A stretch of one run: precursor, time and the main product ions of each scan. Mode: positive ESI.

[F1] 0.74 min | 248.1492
peaks <- data.frame(mz = c(89.0387, 107.0518, 117.0342, 134.0814, 135.0444, 145.0280, 163.0396, 164.0379),
  intensity = c(31, 33, 76, 57, 269, 151, 999, 30))

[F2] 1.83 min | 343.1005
peaks <- data.frame(mz = c(117.0330, 123.0471, 127.0392, 135.0435, 145.0283, 163.0388, 163.0769, 164.0431, 181.0503),
  intensity = c(71, 38, 41, 104, 93, 999, 48, 54, 134))

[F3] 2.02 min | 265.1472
peaks <- data.frame(mz = c(117.0335, 119.0866, 121.0658, 131.0849, 135.0813, 145.0283, 145.1008, 146.0312, 149.0606, 158.0731, 159.0814, 175.0755, 177.0545, 178.0562),
  intensity = c(169, 55, 34, 38, 40, 892, 40, 80, 165, 37, 48, 43, 999, 106))

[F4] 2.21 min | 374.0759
peaks <- data.frame(mz = c(117.0347, 135.0440, 145.0287, 163.0389, 164.0424, 215.0526, 231.0201, 237.0049, 249.0287, 255.0170, 273.0285, 341.0555),
  intensity = c(34, 210, 140, 999, 88, 39, 52, 44, 37, 76, 164, 33))

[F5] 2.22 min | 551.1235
peaks <- data.frame(mz = c(135.0437, 145.0284, 163.0389, 164.0431, 249.0283, 273.0279, 323.0447, 374.0770, 393.0456, 405.0777, 411.0616, 429.0725, 430.0775, 447.0833),
  intensity = c(52, 64, 999, 93, 45, 37, 31, 35, 49, 39, 100, 134, 45, 37))

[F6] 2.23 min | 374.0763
peaks <- data.frame(mz = c(117.0331, 135.0446, 145.0285, 163.0391, 164.0422, 189.0091, 213.0087, 215.0536, 231.0167, 237.0088, 249.0289, 255.0174, 267.0403, 273.0291),
  intensity = c(70, 209, 139, 999, 101, 35, 33, 39, 44, 37, 34, 55, 39, 138))

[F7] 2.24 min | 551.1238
peaks <- data.frame(mz = c(135.0437, 145.0274, 163.0390, 164.0432, 249.0298, 255.0157, 273.0291, 374.0820, 393.0505, 405.0719, 411.0578, 423.0833, 429.0699),
  intensity = c(82, 71, 999, 109, 44, 32, 52, 35, 50, 34, 122, 32, 175))

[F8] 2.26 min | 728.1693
peaks <- data.frame(mz = c(163.0387, 164.0416, 355.1027, 374.0765, 377.0845, 378.0890),
  intensity = c(304, 32, 60, 53, 999, 129))

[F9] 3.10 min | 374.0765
peaks <- data.frame(mz = c(117.0345, 120.0819, 135.0423, 145.0287, 163.0394, 164.0358, 177.0531, 215.0538, 237.0064, 255.0152),
  intensity = c(100, 67, 68, 158, 999, 59, 57, 50, 55, 83))

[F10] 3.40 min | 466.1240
peaks <- data.frame(mz = c(145.0530, 153.0236, 153.0542, 229.0678, 317.0843, 337.0903),
  intensity = c(84, 66, 356, 86, 999, 207))

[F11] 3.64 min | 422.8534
peaks <- data.frame(mz = c(70.0662, 116.0703, 117.0757, 153.0170, 212.1655, 219.0186, 237.0255, 240.1593, 241.1592, 258.1702, 259.1759, 333.6789, 363.0666, 392.9904),
  intensity = c(90, 999, 79, 249, 100, 60, 59, 436, 92, 595, 118, 64, 75, 52))

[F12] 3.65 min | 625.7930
peaks <- data.frame(mz = c(303.0501, 457.2051, 457.7079, 477.9892, 535.7608, 536.2611, 536.7632, 540.0068, 541.0087, 616.7903, 622.0294, 623.0325, 624.0356, 625.7936),
  intensity = c(59, 102, 58, 50, 237, 131, 60, 92, 86, 43, 604, 999, 163, 77))

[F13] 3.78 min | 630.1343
peaks <- data.frame(mz = c(219.0157, 303.0479, 304.0528, 324.0273, 325.0285, 331.1009, 395.0308, 430.3351, 476.0812, 503.0490, 534.7625, 535.2555, 592.3849, 610.3857),
  intensity = c(111, 625, 150, 158, 158, 999, 212, 111, 110, 196, 104, 101, 109, 146))

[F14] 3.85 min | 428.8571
peaks <- data.frame(mz = c(137.0239, 179.0352, 207.0289, 208.0330, 225.0421, 237.0266, 242.0535, 255.2090, 271.0599, 285.0724, 327.0890, 333.6714, 363.0600, 381.0745),
  intensity = c(52, 110, 999, 82, 107, 81, 51, 81, 95, 50, 126, 44, 60, 47))

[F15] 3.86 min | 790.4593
peaks <- data.frame(mz = c(255.2107, 435.2760, 436.2754, 575.3594, 592.3854, 593.3912, 594.3920, 610.3961, 754.4404, 755.4418, 756.4452, 772.4495, 773.4521, 774.4552),
  intensity = c(85, 136, 42, 33, 555, 220, 65, 94, 371, 183, 56, 999, 395, 129))

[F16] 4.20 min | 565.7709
peaks <- data.frame(mz = c(145.0485, 255.2090, 430.3325, 457.2064, 457.7086, 490.3517, 512.2442, 526.7556, 527.2586, 535.7614, 536.2622, 536.7648, 556.7692, 565.7725),
  intensity = c(87, 85, 95, 353, 146, 125, 98, 361, 232, 999, 536, 250, 117, 324))

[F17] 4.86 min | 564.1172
peaks <- data.frame(mz = c(147.0440, 148.0466, 153.0184, 273.0767, 274.0779, 295.0555, 303.0551, 323.0467, 329.0339, 347.0449, 348.0457, 365.0547, 366.0564, 559.0870),
  intensity = c(180, 38, 251, 999, 156, 103, 62, 37, 158, 360, 71, 385, 83, 36))

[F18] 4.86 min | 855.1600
peaks <- data.frame(mz = c(273.0763, 274.0781, 329.0304, 347.0453, 348.0474, 365.0544, 366.0564, 475.0740, 557.1033, 559.0992, 583.0900, 584.0899, 601.1006, 602.1024),
  intensity = c(818, 171, 261, 656, 148, 770, 112, 115, 97, 135, 317, 155, 999, 318))

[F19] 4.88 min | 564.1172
peaks <- data.frame(mz = c(147.0433, 153.0178, 273.0757, 274.0780, 295.0586, 303.0543, 305.0352, 323.0449, 329.0336, 347.0450, 348.0461, 365.0554, 366.0570, 559.0884),
  intensity = c(195, 247, 999, 215, 91, 62, 62, 55, 145, 372, 68, 445, 84, 54))

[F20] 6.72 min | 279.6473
peaks <- data.frame(mz = c(86.0953, 104.1082, 124.9992, 136.9299, 139.0323, 149.0104, 154.9421, 172.9567, 180.9558, 181.0251, 184.0744, 198.9666, 216.9798, 240.1009),
  intensity = c(103, 198, 535, 115, 81, 113, 174, 152, 107, 191, 999, 92, 203, 166))

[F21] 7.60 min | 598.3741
peaks <- data.frame(mz = c(165.0179, 166.0235, 167.0343, 183.0302, 285.0759, 286.0793, 375.2533, 376.2553, 495.3093, 496.3146),
  intensity = c(491, 37, 52, 113, 999, 200, 321, 62, 257, 106))

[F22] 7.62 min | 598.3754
peaks <- data.frame(mz = c(165.0177, 166.0212, 167.0335, 183.0302, 191.0362, 285.0750, 286.0818, 287.0826, 375.2536, 376.2558, 495.3094, 496.3185, 595.3825, 596.3890),
  intensity = c(451, 37, 40, 85, 44, 999, 142, 45, 207, 54, 216, 96, 141, 47))

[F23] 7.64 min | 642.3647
peaks <- data.frame(mz = c(130.0477, 147.0776, 165.0172, 183.0294, 285.0762, 286.0815, 375.2536, 376.2558, 495.3086, 496.3159, 639.4109, 640.4131),
  intensity = c(37, 141, 362, 58, 999, 168, 361, 62, 276, 120, 173, 205))

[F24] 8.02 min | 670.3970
peaks <- data.frame(mz = c(165.0191, 167.0304, 183.0312, 285.0757, 286.0799, 403.2838, 404.2852, 523.3394, 524.3451, 622.0304, 623.0435),
  intensity = c(298, 35, 57, 999, 125, 198, 119, 279, 102, 89, 31))

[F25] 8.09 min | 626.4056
peaks <- data.frame(mz = c(165.0181, 166.0222, 183.0293, 285.0757, 286.0798, 403.2836, 404.2878, 523.3420, 524.3444, 541.0104, 623.0317, 624.0321),
  intensity = c(316, 35, 93, 999, 156, 313, 89, 325, 134, 39, 444, 113))

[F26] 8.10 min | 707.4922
peaks <- data.frame(mz = c(147.0827, 184.0728, 291.2225, 567.3024, 707.4913),
  intensity = c(28, 49, 31, 32, 999))

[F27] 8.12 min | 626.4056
peaks <- data.frame(mz = c(104.0701, 165.0182, 166.0230, 167.0330, 183.0289, 285.0760, 286.0795, 403.2852, 404.2902, 523.3426, 524.3445, 623.0320, 624.0336),
  intensity = c(33, 401, 39, 50, 100, 999, 172, 285, 88, 276, 111, 367, 99))

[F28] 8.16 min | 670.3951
peaks <- data.frame(mz = c(165.0178, 167.0325, 183.0293, 285.0754, 286.0792, 403.2852, 404.2901, 523.3423, 524.3470, 667.3999),
  intensity = c(303, 37, 67, 999, 184, 310, 96, 333, 126, 58))

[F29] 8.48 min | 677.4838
peaks <- data.frame(mz = c(163.0376, 184.0734, 308.2992, 365.1332, 677.4809),
  intensity = c(40, 149, 35, 52, 999))

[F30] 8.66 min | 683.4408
peaks <- data.frame(mz = c(144.0801, 145.0815, 161.1085, 165.0193, 166.0220, 167.0338, 183.0278, 191.0355, 285.0753, 286.0797, 403.2845, 404.2903, 523.3405, 524.3466),
  intensity = c(396, 50, 96, 351, 41, 59, 84, 40, 999, 162, 317, 44, 385, 133))

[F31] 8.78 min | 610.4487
peaks <- data.frame(mz = c(165.0188, 167.0317, 183.0276, 285.0774, 286.0821, 403.2836, 404.2826, 483.3689, 523.3400, 524.3283),
  intensity = c(401, 65, 102, 999, 141, 364, 116, 79, 324, 55))

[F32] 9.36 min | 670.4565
peaks <- data.frame(mz = c(313.2746, 575.4529, 575.5026, 576.4999, 667.4066, 670.4525),
  intensity = c(66, 58, 137, 56, 138, 999))

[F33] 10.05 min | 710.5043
peaks <- data.frame(mz = c(233.2274, 245.2269, 250.2526, 262.2534, 263.2560, 272.2587, 280.2634, 285.0760, 504.4771, 516.4779, 517.4818, 518.4951, 534.4883, 696.5431),
  intensity = c(41, 46, 123, 999, 122, 66, 136, 80, 73, 255, 52, 40, 201, 80))

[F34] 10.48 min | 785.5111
peaks <- data.frame(mz = c(184.0750, 337.1719, 417.2440, 475.2863, 533.3249, 591.3747, 603.5334, 604.5369, 649.4169, 657.5868, 762.5047, 763.0051, 765.5023, 785.5143),
  intensity = c(91, 29, 19, 29, 24, 20, 51, 38, 24, 24, 68, 27, 24, 999))

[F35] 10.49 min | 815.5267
peaks <- data.frame(mz = c(184.0734, 185.0790, 337.1056, 377.2651, 629.5441, 671.5938, 673.6064, 815.5228),
  intensity = c(856, 69, 61, 100, 64, 50, 54, 999))

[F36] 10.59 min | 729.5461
peaks <- data.frame(mz = c(149.0004, 183.0424, 184.0716, 337.2726, 341.3066, 499.3754, 500.3773, 600.5052, 601.5201, 603.5320, 604.5402, 605.5492, 727.4672, 727.9692),
  intensity = c(61, 88, 600, 67, 117, 214, 67, 117, 147, 999, 332, 100, 106, 90))

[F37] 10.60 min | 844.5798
peaks <- data.frame(mz = c(117.0918, 306.2800, 389.2518, 447.2912, 658.5906, 679.4531, 737.5118, 841.5250, 844.5792),
  intensity = c(36, 25, 23, 25, 23, 26, 29, 24, 999))

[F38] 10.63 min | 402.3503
peaks <- data.frame(mz = c(108.0571, 121.0640, 136.0515, 137.0597, 138.0666, 139.0679, 149.0960, 150.0683, 151.0732, 163.0753, 177.0912, 178.0943, 191.1053, 402.3491),
  intensity = c(35, 64, 307, 999, 424, 36, 55, 150, 40, 99, 710, 80, 49, 453))

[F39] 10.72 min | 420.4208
peaks <- data.frame(mz = c(109.1007, 112.0761, 125.1034, 334.3482, 336.3241, 337.3316, 348.3588, 352.3612, 364.3602, 420.4185),
  intensity = c(100, 77, 54, 109, 128, 59, 72, 121, 183, 999))

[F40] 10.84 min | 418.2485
peaks <- data.frame(mz = c(93.0679, 107.0830, 135.1141, 150.0672, 151.0745, 152.0790, 177.0912, 191.1074, 336.3230, 362.3871, 364.3571, 416.3646),
  intensity = c(38, 42, 45, 265, 999, 128, 60, 197, 58, 68, 32, 285))

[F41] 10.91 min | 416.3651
peaks <- data.frame(mz = c(123.0809, 150.0678, 151.0751, 152.0803, 177.0916, 191.1069, 416.3656),
  intensity = c(37, 187, 999, 135, 55, 147, 186))

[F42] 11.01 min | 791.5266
peaks <- data.frame(mz = c(263.2463, 337.2795, 511.2926, 521.3118, 535.2853, 603.5371, 604.5317, 615.4954, 789.5482, 791.5267),
  intensity = c(34, 39, 38, 31, 91, 99, 57, 53, 140, 999))

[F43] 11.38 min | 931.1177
peaks <- data.frame(mz = c(200.1234, 229.1419, 417.2537, 475.2845, 533.3221, 592.3752, 649.3990, 707.4536, 762.5081, 765.5024, 928.6342, 931.1165),
  intensity = c(25, 25, 36, 44, 35, 25, 25, 44, 40, 25, 53, 999))

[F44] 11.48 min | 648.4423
peaks <- data.frame(mz = c(337.1045, 505.3361, 563.3845, 621.4101, 632.4168, 648.4407),
  intensity = c(186, 29, 29, 43, 32, 999))

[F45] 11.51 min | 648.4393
peaks <- data.frame(mz = c(337.1048, 380.2445, 389.2426, 409.2697, 447.2916, 452.2892, 505.3343, 533.3251, 621.4200, 632.0773, 646.4817, 648.4379),
  intensity = c(143, 28, 21, 37, 25, 22, 29, 31, 29, 24, 24, 999))

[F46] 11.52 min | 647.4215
peaks <- data.frame(mz = c(313.1996, 337.1039, 389.2475, 417.2560, 447.2910, 496.8314, 539.3572, 632.0905, 632.7473, 647.4196),
  intensity = c(53, 263, 70, 54, 71, 47, 52, 64, 55, 999))

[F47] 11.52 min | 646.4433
peaks <- data.frame(mz = c(337.1017, 389.2473, 438.2927, 632.0799, 632.4107),
  intensity = c(999, 638, 486, 675, 664))

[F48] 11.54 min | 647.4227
peaks <- data.frame(mz = c(337.1015, 447.2938, 475.2860, 481.8118, 505.3396, 621.4174, 632.4335, 647.4222),
  intensity = c(224, 58, 67, 58, 64, 71, 84, 999))

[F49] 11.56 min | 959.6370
peaks <- data.frame(mz = c(99.0804, 115.0751, 157.1200, 229.1383, 475.2926, 533.3337, 707.4568, 765.5030, 823.5353, 957.1608, 957.6703, 959.6384),
  intensity = c(52, 39, 40, 29, 43, 31, 54, 39, 33, 40, 46, 999))

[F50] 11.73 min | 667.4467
peaks <- data.frame(mz = c(417.2357, 481.3034, 603.4024, 651.4280, 651.7716, 652.1111, 665.5096, 665.8190, 667.4456),
  intensity = c(27, 26, 28, 33, 35, 23, 28, 26, 999))

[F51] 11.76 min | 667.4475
peaks <- data.frame(mz = c(423.2701, 438.2906, 447.2913, 467.8126, 510.3261, 533.3323, 591.3672, 621.4157, 646.4220, 649.4235, 651.4315, 652.1070, 667.4472),
  intensity = c(31, 35, 29, 22, 23, 34, 28, 25, 22, 29, 46, 47, 999))

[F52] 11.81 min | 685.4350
peaks <- data.frame(mz = c(609.3954, 685.4351),
  intensity = c(7, 999))

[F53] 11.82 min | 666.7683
peaks <- data.frame(mz = c(383.1435, 439.2053, 440.2017, 495.2659, 496.2670, 497.2705, 551.3290, 552.3276, 607.3882, 608.3912, 609.3925, 663.4518, 664.4597, 666.7687),
  intensity = c(92, 293, 189, 999, 472, 90, 619, 403, 381, 387, 93, 121, 143, 585))

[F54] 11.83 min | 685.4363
peaks <- data.frame(mz = c(685.4357),
  intensity = c(999))

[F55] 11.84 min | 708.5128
peaks <- data.frame(mz = c(439.2003, 495.2646, 496.2688, 551.3281, 552.2691, 552.3312, 553.3242, 607.3911, 608.3943, 609.4006, 663.4542, 664.4575, 665.4593, 687.4727),
  intensity = c(99, 681, 262, 973, 37, 362, 50, 999, 535, 78, 916, 443, 129, 37))

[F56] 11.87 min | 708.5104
peaks <- data.frame(mz = c(439.2044, 495.2662, 496.2699, 497.2723, 551.3293, 552.3307, 553.3331, 607.3911, 608.3954, 609.3974, 663.4557, 664.4563, 665.4643, 687.4682),
  intensity = c(113, 721, 226, 49, 963, 378, 69, 999, 379, 111, 839, 473, 107, 43))

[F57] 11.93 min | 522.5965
peaks <- data.frame(mz = c(270.3138, 522.5958),
  intensity = c(28, 999))

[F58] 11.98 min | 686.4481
peaks <- data.frame(mz = c(365.2241, 423.7717, 475.2808, 559.5142, 615.4975, 670.7734, 671.1158, 671.4504, 683.3840, 683.4360, 686.4476),
  intensity = c(35, 29, 31, 38, 49, 51, 67, 30, 31, 38, 999))

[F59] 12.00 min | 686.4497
peaks <- data.frame(mz = c(365.2233, 423.2588, 452.7831, 539.3451, 559.5089, 591.3665, 615.4917, 616.4950, 670.7797, 671.1230, 671.7828, 683.9426, 686.4503),
  intensity = c(25, 42, 25, 51, 24, 26, 56, 61, 38, 51, 22, 28, 999))

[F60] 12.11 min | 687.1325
peaks <- data.frame(mz = c(447.2928, 615.4948, 616.5009, 617.5062, 679.4695, 685.4374, 687.1342),
  intensity = c(35, 65, 105, 36, 34, 287, 999))

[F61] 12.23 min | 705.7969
peaks <- data.frame(mz = c(641.5123, 642.5063, 690.4672, 690.7986, 705.7973),
  intensity = c(72, 44, 43, 61, 999))

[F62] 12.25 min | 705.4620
peaks <- data.frame(mz = c(475.2944, 641.5090, 690.1357, 690.4731, 690.7931, 705.4637),
  intensity = c(67, 63, 58, 80, 71, 999))

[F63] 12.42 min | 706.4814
peaks <- data.frame(mz = c(607.3961, 690.8040, 704.6414, 706.4836),
  intensity = c(38, 53, 37, 999))

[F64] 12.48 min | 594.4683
peaks <- data.frame(mz = c(109.1029, 119.0849, 121.1024, 133.1018, 145.1023, 147.1179, 157.1033, 178.1590, 179.1648, 197.1348, 203.1813, 576.4573, 577.4668, 594.4659),
  intensity = c(73, 102, 127, 80, 64, 81, 57, 999, 137, 56, 60, 75, 65, 390))

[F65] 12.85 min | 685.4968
peaks <- data.frame(mz = c(90.9754, 339.2918, 617.5119, 618.5146, 619.5232, 620.5266, 683.4197),
  intensity = c(53, 57, 999, 512, 111, 45, 46))

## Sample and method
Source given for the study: food metagenome
Mass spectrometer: maXis
Study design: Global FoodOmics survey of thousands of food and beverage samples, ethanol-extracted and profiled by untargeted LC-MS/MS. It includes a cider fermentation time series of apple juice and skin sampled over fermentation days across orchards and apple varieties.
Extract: ethanol-water
Material: food
Method: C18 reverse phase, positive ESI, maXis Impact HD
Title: GFOP - Food - Plate1-26;28
